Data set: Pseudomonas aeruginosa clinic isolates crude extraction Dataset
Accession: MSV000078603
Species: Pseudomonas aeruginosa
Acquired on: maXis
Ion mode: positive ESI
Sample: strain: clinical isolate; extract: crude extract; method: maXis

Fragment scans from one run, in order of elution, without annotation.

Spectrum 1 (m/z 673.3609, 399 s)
idx | peak_mz | rel_int
1 | 673.364 | 1000
2 | 671.455 | 99
3 | 552.064 | 69
4 | 528.307 | 87
5 | 527.308 | 118
6 | 503.239 | 186
7 | 381.249 | 406
8 | 315.099 | 126
9 | 242.212 | 76
10 | 189.144 | 131
11 | 155.139 | 114
12 | 153.124 | 94
13 | 147.067 | 65
14 | 131.065 | 68

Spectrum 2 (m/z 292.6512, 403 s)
idx | peak_mz | rel_int
1 | 263.108 | 534
2 | 245.098 | 633
3 | 228.090 | 252
4 | 227.089 | 1000
5 | 209.079 | 954
6 | 203.089 | 463
7 | 203.016 | 201
8 | 185.082 | 268
9 | 185.044 | 258
10 | 185.005 | 208
11 | 167.032 | 228
12 | 153.015 | 250
13 | 129.059 | 258
14 | 111.014 | 193

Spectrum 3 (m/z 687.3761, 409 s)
idx | peak_mz | rel_int
1 | 687.378 | 674
2 | 685.122 | 226
3 | 684.422 | 193
4 | 683.412 | 209
5 | 484.350 | 138
6 | 457.152 | 111
7 | 411.257 | 100
8 | 400.955 | 100
9 | 395.267 | 174
10 | 367.210 | 94
11 | 308.147 | 155
12 | 307.144 | 1000
13 | 208.028 | 121
14 | 197.047 | 94

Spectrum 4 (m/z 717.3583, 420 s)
idx | peak_mz | rel_int
1 | 717.358 | 1000
2 | 715.375 | 418
3 | 701.383 | 120
4 | 565.234 | 135
5 | 538.222 | 217
6 | 537.205 | 224
7 | 519.192 | 112
8 | 501.185 | 111
9 | 409.163 | 157
10 | 391.157 | 178
11 | 381.255 | 140
12 | 357.111 | 115
13 | 173.007 | 112
14 | 127.008 | 110

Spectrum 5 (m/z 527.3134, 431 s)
idx | peak_mz | rel_int
1 | 525.451 | 60
2 | 525.344 | 112
3 | 512.325 | 76
4 | 511.314 | 408
5 | 510.307 | 273
6 | 509.304 | 1000
7 | 506.805 | 91
8 | 314.090 | 65
9 | 313.091 | 125
10 | 272.056 | 60
11 | 270.178 | 105
12 | 242.148 | 134
13 | 211.083 | 222
14 | 153.124 | 75

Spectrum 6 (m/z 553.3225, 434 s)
idx | peak_mz | rel_int
1 | 553.322 | 1000
2 | 537.330 | 148
3 | 431.181 | 113
4 | 407.267 | 635
5 | 383.190 | 173
6 | 358.181 | 170
7 | 357.178 | 390
8 | 307.964 | 126
9 | 306.208 | 121
10 | 293.162 | 192
11 | 281.130 | 113
12 | 280.343 | 119
13 | 212.126 | 166
14 | 211.126 | 287

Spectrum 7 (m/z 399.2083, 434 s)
idx | peak_mz | rel_int
1 | 381.375 | 273
2 | 359.879 | 226
3 | 344.350 | 242
4 | 313.178 | 273
5 | 312.220 | 232
6 | 296.122 | 246
7 | 282.860 | 242
8 | 273.127 | 222
9 | 165.985 | 222
10 | 160.985 | 219
11 | 159.005 | 1000
12 | 143.122 | 222
13 | 109.022 | 323
14 | 95.035 | 239

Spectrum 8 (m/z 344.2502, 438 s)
idx | peak_mz | rel_int
1 | 344.250 | 1000
2 | 342.233 | 573
3 | 293.911 | 104
4 | 292.029 | 112
5 | 257.190 | 107
6 | 186.086 | 139
7 | 175.060 | 411
8 | 174.055 | 177
9 | 172.073 | 142
10 | 163.053 | 197
11 | 162.048 | 128
12 | 160.069 | 106
13 | 159.061 | 434
14 | 137.886 | 101

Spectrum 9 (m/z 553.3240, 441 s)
idx | peak_mz | rel_int
1 | 553.323 | 1000
2 | 536.334 | 152
3 | 451.227 | 155
4 | 437.211 | 167
5 | 409.281 | 235
6 | 408.271 | 171
7 | 407.268 | 209
8 | 395.163 | 179
9 | 383.193 | 272
10 | 358.178 | 171
11 | 357.178 | 208
12 | 313.093 | 208
13 | 270.174 | 164
14 | 211.122 | 385

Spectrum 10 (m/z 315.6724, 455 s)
idx | peak_mz | rel_int
1 | 287.101 | 574
2 | 279.904 | 556
3 | 273.133 | 783
4 | 255.121 | 748
5 | 249.025 | 565
6 | 237.113 | 904
7 | 209.084 | 574
8 | 201.074 | 1000
9 | 199.181 | 643
10 | 198.085 | 583
11 | 195.954 | 591
12 | 186.075 | 635
13 | 140.984 | 643
14 | 58.910 | 583

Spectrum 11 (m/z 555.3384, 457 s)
idx | peak_mz | rel_int
1 | 555.335 | 1000
2 | 553.321 | 173
3 | 537.327 | 170
4 | 536.309 | 148
5 | 535.311 | 227
6 | 410.288 | 188
7 | 409.282 | 478
8 | 385.215 | 170
9 | 358.179 | 177
10 | 357.177 | 568
11 | 313.091 | 116
12 | 211.124 | 275
13 | 211.081 | 161
14 | 169.042 | 118

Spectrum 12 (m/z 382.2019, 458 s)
idx | peak_mz | rel_int
1 | 345.879 | 176
2 | 316.144 | 164
3 | 303.183 | 170
4 | 287.171 | 178
5 | 277.138 | 201
6 | 273.023 | 1000
7 | 270.104 | 184
8 | 269.124 | 178
9 | 241.114 | 181
10 | 241.024 | 173
11 | 184.054 | 251
12 | 175.059 | 161
13 | 129.056 | 192
14 | 109.102 | 192

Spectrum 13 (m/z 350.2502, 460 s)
idx | peak_mz | rel_int
1 | 331.210 | 228
2 | 314.199 | 208
3 | 313.194 | 330
4 | 302.875 | 221
5 | 295.189 | 277
6 | 280.903 | 152
7 | 239.233 | 241
8 | 223.042 | 312
9 | 175.020 | 248
10 | 174.949 | 158
11 | 149.005 | 228
12 | 112.024 | 1000
13 | 74.902 | 156
14 | 64.045 | 161

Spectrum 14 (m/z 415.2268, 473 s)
idx | peak_mz | rel_int
1 | 413.315 | 411
2 | 372.869 | 195
3 | 332.209 | 226
4 | 331.209 | 1000
5 | 314.203 | 187
6 | 313.197 | 720
7 | 312.889 | 116
8 | 296.903 | 116
9 | 296.188 | 203
10 | 295.188 | 943
11 | 281.160 | 119
12 | 177.041 | 124
13 | 146.979 | 126
14 | 130.998 | 128

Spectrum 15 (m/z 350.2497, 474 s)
idx | peak_mz | rel_int
1 | 350.254 | 537
2 | 343.243 | 269
3 | 331.204 | 591
4 | 313.203 | 335
5 | 297.036 | 256
6 | 295.188 | 1000
7 | 278.700 | 302
8 | 263.057 | 298
9 | 239.228 | 351
10 | 231.137 | 397
11 | 219.167 | 446
12 | 167.019 | 413
13 | 130.997 | 760
14 | 112.023 | 384

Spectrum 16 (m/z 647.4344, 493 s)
idx | peak_mz | rel_int
1 | 642.236 | 129
2 | 601.124 | 140
3 | 525.154 | 168
4 | 520.769 | 137
5 | 516.778 | 171
6 | 500.775 | 142
7 | 394.166 | 140
8 | 365.303 | 142
9 | 365.124 | 135
10 | 361.175 | 186
11 | 336.215 | 228
12 | 335.214 | 1000
13 | 265.132 | 135
14 | 172.218 | 153

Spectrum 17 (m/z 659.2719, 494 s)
idx | peak_mz | rel_int
1 | 659.272 | 1000
2 | 656.458 | 70
3 | 634.487 | 63
4 | 618.244 | 62
5 | 611.084 | 73
6 | 512.302 | 68
7 | 479.786 | 90
8 | 463.780 | 61
9 | 424.848 | 70
10 | 364.767 | 90
11 | 361.031 | 100
12 | 343.018 | 90
13 | 325.173 | 60
14 | 211.079 | 70

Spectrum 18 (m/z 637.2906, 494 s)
idx | peak_mz | rel_int
1 | 637.289 | 150
2 | 635.365 | 113
3 | 598.128 | 130
4 | 582.232 | 604
5 | 581.230 | 1000
6 | 581.152 | 148
7 | 526.169 | 150
8 | 525.169 | 616
9 | 413.220 | 127
10 | 393.073 | 205
11 | 375.346 | 108
12 | 359.091 | 106
13 | 315.167 | 136
14 | 313.176 | 240

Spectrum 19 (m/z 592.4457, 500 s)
idx | peak_mz | rel_int
1 | 590.352 | 131
2 | 571.454 | 91
3 | 474.269 | 121
4 | 333.211 | 151
5 | 332.208 | 170
6 | 331.207 | 813
7 | 322.206 | 96
8 | 314.201 | 188
9 | 313.196 | 1000
10 | 311.047 | 95
11 | 296.190 | 303
12 | 295.186 | 724
13 | 272.939 | 88
14 | 263.235 | 92

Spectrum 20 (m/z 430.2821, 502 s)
idx | peak_mz | rel_int
1 | 430.284 | 1000
2 | 428.334 | 196
3 | 399.698 | 121
4 | 375.215 | 136
5 | 335.199 | 125
6 | 331.205 | 131
7 | 319.173 | 142
8 | 318.160 | 795
9 | 313.194 | 224
10 | 283.871 | 144
11 | 246.859 | 127
12 | 191.101 | 131
13 | 166.084 | 129
14 | 120.079 | 183

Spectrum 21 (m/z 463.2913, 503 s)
idx | peak_mz | rel_int
1 | 463.289 | 1000
2 | 443.141 | 204
3 | 365.136 | 153
4 | 352.172 | 200
5 | 351.170 | 698
6 | 346.886 | 164
7 | 313.194 | 603
8 | 305.348 | 157
9 | 295.185 | 554
10 | 291.190 | 164
11 | 257.241 | 279
12 | 205.065 | 166
13 | 185.124 | 155
14 | 183.914 | 166

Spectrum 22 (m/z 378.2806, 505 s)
idx | peak_mz | rel_int
1 | 378.279 | 171
2 | 359.234 | 148
3 | 341.295 | 79
4 | 341.227 | 125
5 | 337.180 | 67
6 | 323.219 | 189
7 | 295.187 | 72
8 | 245.152 | 387
9 | 223.043 | 264
10 | 149.009 | 94
11 | 130.998 | 75
12 | 121.031 | 67
13 | 114.020 | 73
14 | 112.024 | 1000

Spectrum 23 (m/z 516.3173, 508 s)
idx | peak_mz | rel_int
1 | 516.313 | 1000
2 | 469.163 | 138
3 | 456.298 | 135
4 | 404.194 | 293
5 | 378.277 | 271
6 | 341.225 | 136
7 | 321.207 | 198
8 | 267.141 | 176
9 | 266.134 | 181
10 | 248.121 | 697
11 | 245.152 | 399
12 | 223.044 | 276
13 | 158.962 | 136
14 | 112.024 | 305

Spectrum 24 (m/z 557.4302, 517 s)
idx | peak_mz | rel_int
1 | 555.392 | 109
2 | 541.308 | 95
3 | 524.280 | 109
4 | 521.314 | 105
5 | 518.262 | 99
6 | 427.793 | 88
7 | 379.277 | 214
8 | 378.780 | 518
9 | 378.378 | 91
10 | 378.280 | 1000
11 | 366.212 | 85
12 | 343.726 | 99
13 | 341.234 | 95
14 | 254.175 | 106

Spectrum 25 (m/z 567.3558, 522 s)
idx | peak_mz | rel_int
1 | 567.360 | 179
2 | 472.425 | 101
3 | 329.163 | 385
4 | 328.155 | 142
5 | 327.153 | 877
6 | 326.174 | 114
7 | 279.186 | 427
8 | 278.175 | 242
9 | 277.172 | 1000
10 | 254.270 | 94
11 | 247.087 | 107
12 | 226.954 | 198
13 | 195.081 | 112
14 | 158.958 | 109

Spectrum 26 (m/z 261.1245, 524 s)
idx | peak_mz | rel_int
1 | 253.218 | 150
2 | 210.074 | 125
3 | 189.074 | 347
4 | 188.062 | 273
5 | 176.063 | 242
6 | 175.059 | 1000
7 | 160.060 | 127
8 | 149.007 | 174
9 | 147.063 | 140
10 | 146.056 | 182
11 | 130.999 | 210
12 | 130.062 | 144
13 | 129.962 | 136
14 | 112.987 | 191

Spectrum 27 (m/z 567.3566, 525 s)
idx | peak_mz | rel_int
1 | 497.212 | 120
2 | 460.774 | 115
3 | 460.304 | 115
4 | 450.710 | 113
5 | 346.042 | 120
6 | 329.167 | 490
7 | 328.156 | 154
8 | 327.155 | 1000
9 | 280.190 | 182
10 | 279.184 | 535
11 | 278.175 | 376
12 | 277.171 | 739
13 | 227.056 | 117
14 | 226.948 | 276

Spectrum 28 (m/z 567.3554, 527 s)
idx | peak_mz | rel_int
1 | 567.360 | 168
2 | 552.340 | 63
3 | 403.860 | 67
4 | 330.165 | 73
5 | 329.163 | 209
6 | 328.153 | 311
7 | 327.153 | 690
8 | 307.308 | 65
9 | 279.184 | 271
10 | 278.171 | 263
11 | 277.172 | 1000
12 | 226.947 | 79
13 | 173.091 | 70
14 | 158.959 | 89

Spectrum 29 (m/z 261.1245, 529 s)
idx | peak_mz | rel_int
1 | 235.935 | 94
2 | 202.085 | 123
3 | 188.065 | 349
4 | 187.056 | 94
5 | 176.065 | 96
6 | 175.058 | 1000
7 | 174.052 | 161
8 | 173.079 | 89
9 | 147.064 | 156
10 | 146.056 | 99
11 | 145.963 | 93
12 | 133.047 | 147
13 | 130.157 | 107
14 | 112.990 | 123

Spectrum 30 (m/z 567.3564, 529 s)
idx | peak_mz | rel_int
1 | 567.350 | 88
2 | 390.842 | 50
3 | 330.164 | 61
4 | 329.162 | 134
5 | 328.155 | 159
6 | 327.151 | 434
7 | 314.176 | 45
8 | 313.179 | 53
9 | 279.187 | 107
10 | 278.174 | 103
11 | 277.170 | 1000
12 | 277.092 | 37
13 | 227.947 | 39
14 | 226.942 | 81

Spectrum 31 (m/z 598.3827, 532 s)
idx | peak_mz | rel_int
1 | 598.383 | 1000
2 | 595.363 | 350
3 | 538.724 | 156
4 | 390.337 | 175
5 | 337.310 | 172
6 | 320.894 | 150
7 | 297.119 | 164
8 | 287.131 | 172
9 | 226.945 | 150
10 | 216.921 | 156
11 | 211.090 | 161
12 | 210.184 | 153
13 | 210.106 | 153
14 | 157.117 | 164

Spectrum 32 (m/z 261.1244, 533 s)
idx | peak_mz | rel_int
1 | 240.268 | 106
2 | 233.101 | 124
3 | 188.067 | 214
4 | 176.069 | 131
5 | 175.059 | 1000
6 | 160.035 | 101
7 | 149.126 | 103
8 | 147.117 | 126
9 | 147.071 | 126
10 | 146.055 | 412
11 | 104.050 | 101
12 | 97.123 | 103
13 | 90.968 | 101
14 | 65.058 | 110

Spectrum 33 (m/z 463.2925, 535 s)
idx | peak_mz | rel_int
1 | 463.290 | 1000
2 | 405.281 | 146
3 | 374.837 | 165
4 | 351.168 | 324
5 | 335.213 | 176
6 | 294.171 | 151
7 | 255.159 | 151
8 | 243.746 | 151
9 | 239.098 | 189
10 | 232.923 | 162
11 | 224.903 | 157
12 | 218.080 | 219
13 | 184.918 | 146
14 | 155.059 | 143

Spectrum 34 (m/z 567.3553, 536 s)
idx | peak_mz | rel_int
1 | 533.344 | 129
2 | 390.856 | 143
3 | 329.162 | 132
4 | 328.157 | 260
5 | 327.151 | 735
6 | 314.207 | 97
7 | 286.171 | 99
8 | 279.185 | 188
9 | 278.173 | 402
10 | 277.169 | 1000
11 | 258.883 | 89
12 | 226.946 | 114
13 | 209.875 | 85
14 | 158.959 | 191

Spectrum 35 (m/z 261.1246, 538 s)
idx | peak_mz | rel_int
1 | 261.122 | 157
2 | 249.123 | 129
3 | 236.265 | 102
4 | 228.196 | 107
5 | 190.076 | 200
6 | 188.065 | 393
7 | 185.934 | 102
8 | 176.059 | 134
9 | 175.059 | 1000
10 | 159.063 | 112
11 | 158.003 | 112
12 | 131.071 | 96
13 | 105.049 | 105
14 | 47.009 | 98

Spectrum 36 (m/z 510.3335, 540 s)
idx | peak_mz | rel_int
1 | 510.331 | 1000
2 | 508.314 | 208
3 | 507.359 | 199
4 | 507.348 | 242
5 | 492.981 | 113
6 | 440.829 | 105
7 | 349.101 | 132
8 | 323.219 | 98
9 | 305.248 | 105
10 | 225.051 | 112
11 | 190.036 | 106
12 | 184.889 | 100
13 | 166.090 | 208
14 | 144.081 | 176

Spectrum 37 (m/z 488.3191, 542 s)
idx | peak_mz | rel_int
1 | 488.321 | 1000
2 | 354.275 | 58
3 | 342.221 | 129
4 | 341.223 | 97
5 | 331.259 | 80
6 | 324.229 | 104
7 | 323.222 | 88
8 | 322.760 | 98
9 | 322.274 | 63
10 | 308.894 | 103
11 | 285.269 | 139
12 | 277.168 | 66
13 | 203.124 | 53
14 | 92.966 | 53

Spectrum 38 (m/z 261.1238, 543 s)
idx | peak_mz | rel_int
1 | 261.121 | 112
2 | 248.133 | 60
3 | 247.119 | 57
4 | 202.089 | 64
5 | 189.074 | 109
6 | 188.065 | 148
7 | 180.969 | 61
8 | 176.061 | 237
9 | 175.058 | 1000
10 | 159.060 | 56
11 | 147.090 | 70
12 | 146.057 | 117
13 | 130.063 | 63
14 | 105.030 | 70

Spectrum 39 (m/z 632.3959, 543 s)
idx | peak_mz | rel_int
1 | 632.396 | 1000
2 | 630.383 | 303
3 | 629.400 | 157
4 | 572.381 | 159
5 | 563.352 | 408
6 | 329.235 | 214
7 | 328.218 | 151
8 | 313.171 | 216
9 | 294.160 | 210
10 | 293.165 | 216
11 | 290.920 | 175
12 | 266.132 | 762
13 | 262.999 | 164
14 | 248.122 | 262

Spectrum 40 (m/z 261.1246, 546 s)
idx | peak_mz | rel_int
1 | 248.123 | 187
2 | 215.132 | 137
3 | 207.101 | 146
4 | 188.063 | 179
5 | 187.059 | 124
6 | 176.063 | 240
7 | 175.057 | 1000
8 | 173.172 | 135
9 | 167.017 | 124
10 | 158.051 | 129
11 | 147.064 | 231
12 | 146.056 | 207
13 | 123.127 | 122
14 | 118.064 | 122

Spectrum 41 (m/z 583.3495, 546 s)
idx | peak_mz | rel_int
1 | 583.347 | 1000
2 | 579.623 | 74
3 | 562.922 | 86
4 | 537.165 | 69
5 | 415.176 | 87
6 | 401.231 | 72
7 | 394.245 | 73
8 | 360.196 | 69
9 | 351.182 | 78
10 | 337.088 | 74
11 | 308.896 | 156
12 | 290.901 | 68
13 | 278.860 | 69
14 | 215.094 | 68

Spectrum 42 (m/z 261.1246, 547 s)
idx | peak_mz | rel_int
1 | 261.122 | 229
2 | 249.136 | 120
3 | 205.861 | 120
4 | 188.065 | 263
5 | 187.053 | 140
6 | 184.875 | 111
7 | 176.062 | 212
8 | 175.058 | 1000
9 | 170.061 | 116
10 | 148.941 | 111
11 | 147.064 | 154
12 | 146.055 | 120
13 | 80.968 | 111
14 | 79.919 | 116

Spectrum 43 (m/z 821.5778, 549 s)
idx | peak_mz | rel_int
1 | 821.575 | 1000
2 | 711.908 | 131
3 | 698.439 | 159
4 | 693.250 | 146
5 | 675.274 | 138
6 | 662.706 | 144
7 | 642.786 | 138
8 | 478.325 | 192
9 | 477.317 | 341
10 | 406.180 | 141
11 | 392.198 | 128
12 | 281.934 | 133
13 | 226.945 | 164
14 | 217.080 | 131

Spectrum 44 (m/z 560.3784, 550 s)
idx | peak_mz | rel_int
1 | 560.376 | 1000
2 | 558.429 | 179
3 | 558.364 | 208
4 | 557.428 | 259
5 | 501.359 | 198
6 | 500.357 | 401
7 | 448.259 | 204
8 | 388.236 | 225
9 | 288.913 | 191
10 | 254.130 | 164
11 | 239.084 | 145
12 | 236.121 | 339
13 | 197.074 | 275
14 | 179.066 | 180

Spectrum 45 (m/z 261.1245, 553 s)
idx | peak_mz | rel_int
1 | 247.084 | 112
2 | 198.914 | 104
3 | 189.065 | 102
4 | 188.069 | 198
5 | 187.051 | 102
6 | 176.060 | 362
7 | 175.058 | 1000
8 | 173.992 | 133
9 | 165.808 | 118
10 | 147.064 | 308
11 | 143.070 | 118
12 | 130.058 | 195
13 | 106.054 | 116
14 | 100.989 | 104

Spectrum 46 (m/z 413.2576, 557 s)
idx | peak_mz | rel_int
1 | 357.122 | 169
2 | 343.203 | 148
3 | 303.135 | 300
4 | 302.882 | 169
5 | 302.134 | 458
6 | 301.133 | 993
7 | 300.867 | 140
8 | 279.890 | 140
9 | 270.817 | 140
10 | 230.918 | 145
11 | 196.080 | 169
12 | 189.011 | 1000
13 | 171.000 | 741
14 | 143.115 | 165

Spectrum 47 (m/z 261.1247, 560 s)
idx | peak_mz | rel_int
1 | 261.123 | 172
2 | 248.120 | 92
3 | 246.107 | 73
4 | 203.088 | 89
5 | 189.082 | 83
6 | 188.066 | 184
7 | 176.065 | 145
8 | 175.058 | 1000
9 | 148.958 | 87
10 | 147.064 | 71
11 | 119.069 | 68
12 | 102.939 | 95
13 | 62.016 | 81
14 | 59.046 | 73

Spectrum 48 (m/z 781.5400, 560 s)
idx | peak_mz | rel_int
1 | 686.771 | 101
2 | 652.333 | 119
3 | 534.834 | 97
4 | 422.024 | 105
5 | 414.261 | 457
6 | 413.256 | 874
7 | 410.163 | 72
8 | 393.282 | 125
9 | 392.275 | 366
10 | 391.271 | 1000
11 | 375.023 | 72
12 | 306.883 | 72
13 | 243.154 | 78
14 | 226.946 | 85

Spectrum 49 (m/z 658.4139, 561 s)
idx | peak_mz | rel_int
1 | 658.412 | 1000
2 | 648.269 | 33
3 | 599.395 | 54
4 | 598.389 | 88
5 | 546.291 | 37
6 | 493.279 | 32
7 | 487.258 | 46
8 | 486.278 | 55
9 | 482.806 | 27
10 | 391.261 | 46
11 | 352.174 | 40
12 | 308.914 | 27
13 | 292.146 | 115
14 | 274.140 | 56

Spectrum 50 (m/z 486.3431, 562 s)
idx | peak_mz | rel_int
1 | 486.344 | 1000
2 | 483.177 | 41
3 | 459.459 | 36
4 | 443.346 | 42
5 | 375.220 | 130
6 | 374.221 | 410
7 | 373.084 | 42
8 | 262.096 | 91
9 | 240.913 | 57
10 | 202.116 | 51
11 | 192.153 | 40
12 | 128.957 | 41
13 | 107.083 | 36
14 | 101.892 | 38

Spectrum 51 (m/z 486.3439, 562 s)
idx | peak_mz | rel_int
1 | 486.345 | 1000
2 | 484.367 | 33
3 | 376.234 | 55
4 | 375.221 | 96
5 | 374.221 | 614
6 | 345.170 | 31
7 | 342.867 | 29
8 | 324.861 | 28
9 | 285.314 | 32
10 | 280.063 | 30
11 | 262.096 | 197
12 | 244.090 | 47
13 | 177.107 | 30
14 | 146.856 | 35

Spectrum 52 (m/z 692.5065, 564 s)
idx | peak_mz | rel_int
1 | 690.442 | 67
2 | 689.500 | 49
3 | 672.202 | 36
4 | 553.495 | 120
5 | 552.492 | 306
6 | 551.490 | 1000
7 | 495.169 | 40
8 | 313.263 | 57
9 | 282.298 | 40
10 | 248.938 | 36
11 | 239.234 | 96
12 | 226.941 | 96
13 | 123.114 | 41
14 | 109.103 | 35

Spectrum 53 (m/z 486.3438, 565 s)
idx | peak_mz | rel_int
1 | 486.343 | 1000
2 | 468.362 | 139
3 | 443.300 | 120
4 | 398.832 | 131
5 | 392.040 | 131
6 | 375.224 | 342
7 | 374.221 | 730
8 | 346.834 | 118
9 | 341.197 | 109
10 | 262.100 | 305
11 | 226.948 | 122
12 | 217.077 | 113
13 | 202.063 | 111
14 | 129.985 | 126

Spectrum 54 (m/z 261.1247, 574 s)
idx | peak_mz | rel_int
1 | 248.127 | 86
2 | 247.123 | 158
3 | 193.069 | 86
4 | 186.085 | 101
5 | 176.062 | 328
6 | 175.058 | 1000
7 | 172.835 | 102
8 | 170.087 | 107
9 | 156.007 | 88
10 | 147.064 | 111
11 | 145.042 | 107
12 | 93.875 | 138
13 | 73.883 | 86
14 | 57.017 | 94

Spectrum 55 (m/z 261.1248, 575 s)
idx | peak_mz | rel_int
1 | 261.123 | 277
2 | 247.140 | 174
3 | 190.063 | 152
4 | 189.073 | 152
5 | 188.065 | 255
6 | 186.094 | 183
7 | 185.883 | 150
8 | 177.062 | 177
9 | 175.059 | 1000
10 | 172.863 | 166
11 | 147.067 | 152
12 | 142.139 | 213
13 | 114.921 | 174
14 | 93.125 | 161

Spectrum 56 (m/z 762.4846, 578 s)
idx | peak_mz | rel_int
1 | 762.485 | 1000
2 | 760.497 | 65
3 | 759.815 | 59
4 | 727.457 | 59
5 | 510.108 | 58
6 | 352.888 | 75
7 | 327.213 | 90
8 | 283.110 | 90
9 | 226.947 | 68
10 | 223.135 | 68
11 | 184.069 | 131
12 | 167.972 | 90
13 | 149.043 | 63
14 | 52.047 | 61

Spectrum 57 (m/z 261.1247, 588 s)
idx | peak_mz | rel_int
1 | 261.123 | 170
2 | 248.126 | 216
3 | 247.118 | 126
4 | 245.111 | 121
5 | 207.906 | 128
6 | 205.134 | 119
7 | 188.065 | 430
8 | 176.064 | 371
9 | 175.057 | 1000
10 | 147.065 | 117
11 | 146.059 | 294
12 | 132.072 | 115
13 | 115.051 | 141
14 | 107.044 | 130

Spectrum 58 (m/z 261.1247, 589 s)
idx | peak_mz | rel_int
1 | 261.126 | 391
2 | 259.187 | 178
3 | 245.110 | 145
4 | 189.074 | 157
5 | 176.064 | 449
6 | 175.059 | 1000
7 | 159.879 | 165
8 | 159.055 | 178
9 | 153.976 | 147
10 | 147.919 | 147
11 | 147.065 | 254
12 | 146.061 | 216
13 | 131.116 | 157
14 | 116.956 | 152

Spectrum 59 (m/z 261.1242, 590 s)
idx | peak_mz | rel_int
1 | 261.122 | 306
2 | 248.130 | 120
3 | 247.118 | 110
4 | 242.147 | 133
5 | 227.836 | 125
6 | 224.277 | 131
7 | 203.079 | 116
8 | 176.066 | 116
9 | 175.058 | 1000
10 | 147.064 | 192
11 | 146.058 | 108
12 | 145.915 | 122
13 | 88.125 | 100
14 | 57.893 | 102

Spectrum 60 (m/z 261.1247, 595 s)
idx | peak_mz | rel_int
1 | 261.122 | 335
2 | 249.217 | 132
3 | 246.890 | 120
4 | 243.098 | 108
5 | 188.066 | 182
6 | 176.059 | 363
7 | 175.057 | 1000
8 | 161.043 | 110
9 | 160.093 | 108
10 | 159.060 | 108
11 | 158.061 | 124
12 | 147.065 | 242
13 | 146.056 | 292
14 | 142.977 | 108

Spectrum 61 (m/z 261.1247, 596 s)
idx | peak_mz | rel_int
1 | 261.127 | 328
2 | 248.125 | 174
3 | 228.882 | 109
4 | 202.119 | 112
5 | 189.074 | 163
6 | 188.065 | 101
7 | 176.064 | 198
8 | 175.058 | 1000
9 | 174.053 | 99
10 | 152.021 | 105
11 | 150.187 | 99
12 | 147.065 | 146
13 | 146.055 | 127
14 | 145.826 | 125

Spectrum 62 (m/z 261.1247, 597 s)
idx | peak_mz | rel_int
1 | 261.126 | 180
2 | 204.078 | 133
3 | 189.071 | 157
4 | 188.064 | 116
5 | 186.084 | 104
6 | 176.058 | 520
7 | 175.057 | 1000
8 | 172.069 | 237
9 | 161.048 | 102
10 | 158.061 | 92
11 | 147.063 | 124
12 | 146.057 | 100
13 | 112.082 | 105
14 | 86.051 | 93

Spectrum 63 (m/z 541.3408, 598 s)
idx | peak_mz | rel_int
1 | 541.341 | 1000
2 | 539.346 | 97
3 | 493.299 | 76
4 | 383.872 | 93
5 | 345.813 | 89
6 | 343.232 | 86
7 | 286.162 | 72
8 | 284.157 | 78
9 | 205.079 | 80
10 | 202.111 | 78
11 | 158.963 | 180
12 | 135.001 | 82
13 | 132.984 | 72
14 | 90.976 | 93

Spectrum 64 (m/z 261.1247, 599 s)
idx | peak_mz | rel_int
1 | 261.123 | 675
2 | 245.112 | 148
3 | 219.077 | 118
4 | 206.100 | 137
5 | 189.063 | 123
6 | 176.061 | 736
7 | 175.059 | 1000
8 | 158.053 | 212
9 | 147.063 | 270
10 | 146.054 | 158
11 | 130.062 | 127
12 | 126.111 | 112
13 | 119.078 | 112
14 | 90.032 | 123

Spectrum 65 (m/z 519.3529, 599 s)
idx | peak_mz | rel_int
1 | 519.354 | 1000
2 | 517.420 | 38
3 | 517.354 | 83
4 | 482.378 | 38
5 | 408.235 | 146
6 | 407.229 | 181
7 | 385.229 | 35
8 | 362.847 | 36
9 | 340.874 | 69
10 | 337.090 | 35
11 | 333.157 | 35
12 | 317.202 | 36
13 | 295.109 | 107
14 | 244.928 | 44

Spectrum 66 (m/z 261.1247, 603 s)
idx | peak_mz | rel_int
1 | 261.128 | 218
2 | 259.143 | 122
3 | 245.111 | 281
4 | 189.071 | 242
5 | 188.063 | 276
6 | 187.056 | 203
7 | 175.058 | 1000
8 | 172.077 | 152
9 | 159.061 | 139
10 | 147.068 | 142
11 | 146.054 | 227
12 | 96.966 | 147
13 | 84.889 | 122
14 | 65.884 | 117

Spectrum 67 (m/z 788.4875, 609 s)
idx | peak_mz | rel_int
1 | 658.389 | 618
2 | 640.374 | 376
3 | 615.353 | 376
4 | 533.366 | 368
5 | 530.271 | 1000
6 | 517.375 | 589
7 | 487.222 | 386
8 | 458.254 | 752
9 | 374.161 | 589
10 | 362.919 | 364
11 | 321.049 | 397
12 | 226.943 | 566
13 | 164.004 | 880
14 | 120.963 | 320

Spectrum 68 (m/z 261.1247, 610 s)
idx | peak_mz | rel_int
1 | 261.121 | 911
2 | 252.058 | 213
3 | 248.289 | 197
4 | 246.119 | 206
5 | 189.074 | 302
6 | 188.063 | 346
7 | 176.058 | 578
8 | 175.059 | 1000
9 | 159.065 | 200
10 | 147.067 | 305
11 | 144.985 | 190
12 | 134.055 | 283
13 | 114.936 | 200
14 | 66.008 | 190

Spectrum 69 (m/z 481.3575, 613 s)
idx | peak_mz | rel_int
1 | 481.356 | 1000
2 | 383.315 | 85
3 | 372.185 | 87
4 | 343.120 | 90
5 | 317.195 | 85
6 | 314.173 | 84
7 | 313.173 | 329
8 | 312.171 | 250
9 | 275.178 | 100
10 | 263.191 | 499
11 | 261.949 | 84
12 | 178.178 | 115
13 | 158.960 | 114
14 | 121.105 | 90

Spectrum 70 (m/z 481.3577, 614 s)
idx | peak_mz | rel_int
1 | 481.358 | 1000
2 | 479.396 | 61
3 | 461.295 | 90
4 | 371.165 | 66
5 | 331.031 | 62
6 | 322.851 | 64
7 | 315.146 | 69
8 | 313.172 | 177
9 | 312.167 | 140
10 | 264.194 | 169
11 | 263.929 | 68
12 | 263.191 | 494
13 | 240.907 | 68
14 | 219.065 | 75

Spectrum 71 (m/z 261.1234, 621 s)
idx | peak_mz | rel_int
1 | 261.121 | 247
2 | 259.149 | 247
3 | 233.102 | 232
4 | 202.080 | 202
5 | 176.058 | 199
6 | 175.058 | 1000
7 | 174.995 | 228
8 | 158.058 | 281
9 | 147.061 | 206
10 | 146.057 | 273
11 | 112.120 | 210
12 | 83.955 | 202
13 | 67.914 | 202
14 | 48.046 | 232

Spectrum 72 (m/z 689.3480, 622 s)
idx | peak_mz | rel_int
1 | 556.374 | 40
2 | 555.374 | 102
3 | 554.378 | 391
4 | 554.315 | 26
5 | 553.375 | 1000
6 | 551.487 | 109
7 | 362.362 | 25
8 | 315.172 | 49
9 | 314.178 | 122
10 | 313.173 | 760
11 | 264.195 | 37
12 | 263.191 | 77
13 | 161.103 | 57
14 | 79.087 | 25

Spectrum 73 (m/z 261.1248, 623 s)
idx | peak_mz | rel_int
1 | 261.127 | 343
2 | 259.191 | 134
3 | 259.123 | 127
4 | 248.128 | 191
5 | 231.096 | 148
6 | 190.088 | 132
7 | 188.065 | 225
8 | 176.060 | 130
9 | 175.058 | 1000
10 | 148.069 | 146
11 | 146.054 | 220
12 | 104.048 | 130
13 | 98.972 | 136
14 | 90.887 | 118

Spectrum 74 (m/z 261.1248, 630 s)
idx | peak_mz | rel_int
1 | 261.127 | 275
2 | 247.124 | 220
3 | 189.068 | 281
4 | 188.064 | 275
5 | 187.053 | 187
6 | 176.061 | 262
7 | 175.083 | 231
8 | 175.058 | 1000
9 | 162.052 | 204
10 | 158.056 | 165
11 | 146.055 | 151
12 | 144.042 | 157
13 | 130.127 | 162
14 | 108.962 | 151

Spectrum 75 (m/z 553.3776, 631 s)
idx | peak_mz | rel_int
1 | 553.375 | 254
2 | 551.349 | 44
3 | 315.170 | 92
4 | 314.177 | 191
5 | 313.173 | 1000
6 | 312.166 | 30
7 | 263.190 | 165
8 | 158.957 | 33

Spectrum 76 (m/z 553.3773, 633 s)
idx | peak_mz | rel_int
1 | 553.377 | 277
2 | 551.343 | 33
3 | 316.170 | 34
4 | 315.172 | 49
5 | 314.177 | 234
6 | 313.174 | 1000
7 | 312.163 | 45
8 | 263.191 | 93
9 | 226.947 | 28

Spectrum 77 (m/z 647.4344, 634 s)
idx | peak_mz | rel_int
1 | 647.431 | 1000
2 | 589.442 | 74
3 | 570.771 | 52
4 | 537.328 | 58
5 | 535.316 | 71
6 | 490.806 | 63
7 | 417.224 | 43
8 | 398.863 | 52
9 | 379.903 | 44
10 | 242.914 | 73
11 | 230.072 | 43
12 | 229.078 | 44
13 | 226.944 | 139
14 | 213.071 | 121

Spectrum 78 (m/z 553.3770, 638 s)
idx | peak_mz | rel_int
1 | 553.376 | 147
2 | 551.333 | 46
3 | 519.803 | 35
4 | 367.919 | 27
5 | 315.170 | 50
6 | 314.177 | 302
7 | 313.173 | 1000
8 | 312.825 | 27
9 | 286.176 | 27
10 | 277.264 | 30
11 | 269.121 | 30
12 | 263.192 | 96
13 | 158.960 | 28
14 | 128.105 | 34

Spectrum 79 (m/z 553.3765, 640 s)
idx | peak_mz | rel_int
1 | 553.373 | 355
2 | 551.346 | 67
3 | 550.600 | 56
4 | 346.320 | 40
5 | 316.175 | 47
6 | 315.169 | 70
7 | 314.177 | 139
8 | 313.174 | 1000
9 | 312.083 | 42
10 | 284.870 | 40
11 | 264.192 | 67
12 | 263.192 | 97
13 | 160.861 | 40
14 | 122.990 | 41

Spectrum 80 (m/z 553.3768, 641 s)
idx | peak_mz | rel_int
1 | 553.375 | 265
2 | 483.588 | 46
3 | 357.265 | 47
4 | 315.170 | 62
5 | 314.175 | 260
6 | 313.173 | 1000
7 | 284.152 | 47
8 | 263.189 | 93
9 | 260.085 | 40
10 | 214.229 | 47
11 | 182.197 | 46
12 | 158.962 | 63
13 | 142.051 | 39
14 | 99.885 | 50

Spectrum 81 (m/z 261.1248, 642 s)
idx | peak_mz | rel_int
1 | 261.125 | 258
2 | 259.213 | 161
3 | 253.012 | 188
4 | 248.117 | 175
5 | 232.987 | 172
6 | 215.865 | 191
7 | 188.066 | 368
8 | 187.050 | 159
9 | 176.062 | 333
10 | 175.058 | 1000
11 | 172.067 | 239
12 | 147.064 | 204
13 | 133.051 | 164
14 | 75.907 | 180

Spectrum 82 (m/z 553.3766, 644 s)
idx | peak_mz | rel_int
1 | 553.376 | 528
2 | 551.367 | 96
3 | 551.334 | 213
4 | 517.325 | 91
5 | 420.175 | 103
6 | 315.173 | 130
7 | 314.176 | 265
8 | 313.173 | 1000
9 | 273.110 | 91
10 | 263.192 | 111
11 | 226.944 | 124
12 | 203.865 | 91
13 | 172.976 | 100
14 | 103.101 | 105

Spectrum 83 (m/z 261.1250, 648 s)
idx | peak_mz | rel_int
1 | 261.129 | 154
2 | 244.101 | 94
3 | 233.108 | 89
4 | 232.947 | 94
5 | 207.789 | 92
6 | 190.075 | 124
7 | 189.070 | 141
8 | 177.068 | 96
9 | 176.062 | 127
10 | 175.057 | 1000
11 | 170.087 | 86
12 | 159.060 | 101
13 | 118.064 | 98
14 | 56.941 | 112

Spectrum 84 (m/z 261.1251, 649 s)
idx | peak_mz | rel_int
1 | 261.124 | 251
2 | 247.115 | 149
3 | 245.112 | 144
4 | 234.118 | 152
5 | 231.103 | 137
6 | 204.058 | 142
7 | 188.064 | 162
8 | 178.152 | 144
9 | 176.063 | 341
10 | 175.058 | 1000
11 | 146.055 | 149
12 | 128.923 | 152
13 | 115.115 | 137
14 | 88.000 | 134

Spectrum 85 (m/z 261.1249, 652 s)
idx | peak_mz | rel_int
1 | 261.124 | 594
2 | 251.029 | 153
3 | 248.122 | 262
4 | 244.922 | 215
5 | 232.113 | 151
6 | 217.153 | 156
7 | 201.105 | 161
8 | 198.087 | 161
9 | 188.063 | 356
10 | 176.060 | 136
11 | 175.058 | 1000
12 | 159.115 | 173
13 | 158.053 | 156
14 | 126.997 | 141

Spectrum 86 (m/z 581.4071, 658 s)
idx | peak_mz | rel_int
1 | 581.406 | 743
2 | 578.421 | 68
3 | 343.202 | 108
4 | 342.207 | 266
5 | 341.203 | 1000
6 | 314.177 | 146
7 | 313.173 | 925
8 | 292.229 | 69
9 | 291.225 | 125
10 | 286.173 | 64
11 | 264.196 | 57
12 | 263.197 | 125
13 | 226.948 | 68
14 | 158.960 | 75

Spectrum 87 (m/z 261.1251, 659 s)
idx | peak_mz | rel_int
1 | 261.123 | 381
2 | 248.127 | 304
3 | 247.124 | 322
4 | 246.050 | 174
5 | 199.150 | 168
6 | 190.067 | 245
7 | 175.056 | 1000
8 | 174.980 | 162
9 | 169.160 | 168
10 | 159.088 | 165
11 | 159.063 | 206
12 | 158.058 | 201
13 | 147.064 | 310
14 | 132.075 | 159

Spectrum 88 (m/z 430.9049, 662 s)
idx | peak_mz | rel_int
1 | 429.306 | 229
2 | 403.285 | 60
3 | 371.246 | 60
4 | 244.847 | 55
5 | 242.057 | 54
6 | 226.945 | 289
7 | 225.052 | 65
8 | 219.251 | 59
9 | 162.047 | 67
10 | 158.960 | 1000
11 | 124.115 | 50
12 | 119.080 | 74
13 | 111.997 | 51
14 | 90.860 | 76

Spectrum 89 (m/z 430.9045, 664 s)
idx | peak_mz | rel_int
1 | 429.314 | 78
2 | 397.276 | 70
3 | 390.270 | 64
4 | 381.149 | 72
5 | 360.223 | 75
6 | 312.287 | 82
7 | 300.880 | 125
8 | 226.945 | 537
9 | 159.960 | 65
10 | 158.959 | 1000
11 | 157.978 | 64
12 | 90.975 | 155
13 | 88.115 | 69
14 | 72.876 | 100

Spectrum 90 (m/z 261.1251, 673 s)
idx | peak_mz | rel_int
1 | 261.129 | 492
2 | 248.124 | 103
3 | 217.845 | 109
4 | 189.073 | 107
5 | 188.065 | 161
6 | 187.059 | 121
7 | 176.063 | 450
8 | 175.058 | 1000
9 | 174.052 | 132
10 | 159.065 | 113
11 | 147.062 | 190
12 | 146.059 | 102
13 | 137.914 | 105
14 | 117.988 | 105

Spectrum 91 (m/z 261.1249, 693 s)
idx | peak_mz | rel_int
1 | 261.124 | 477
2 | 253.148 | 183
3 | 249.133 | 211
4 | 248.140 | 204
5 | 234.111 | 201
6 | 220.109 | 208
7 | 206.155 | 246
8 | 189.070 | 329
9 | 188.063 | 861
10 | 175.057 | 1000
11 | 166.937 | 215
12 | 119.069 | 194
13 | 75.064 | 194
14 | 65.016 | 183
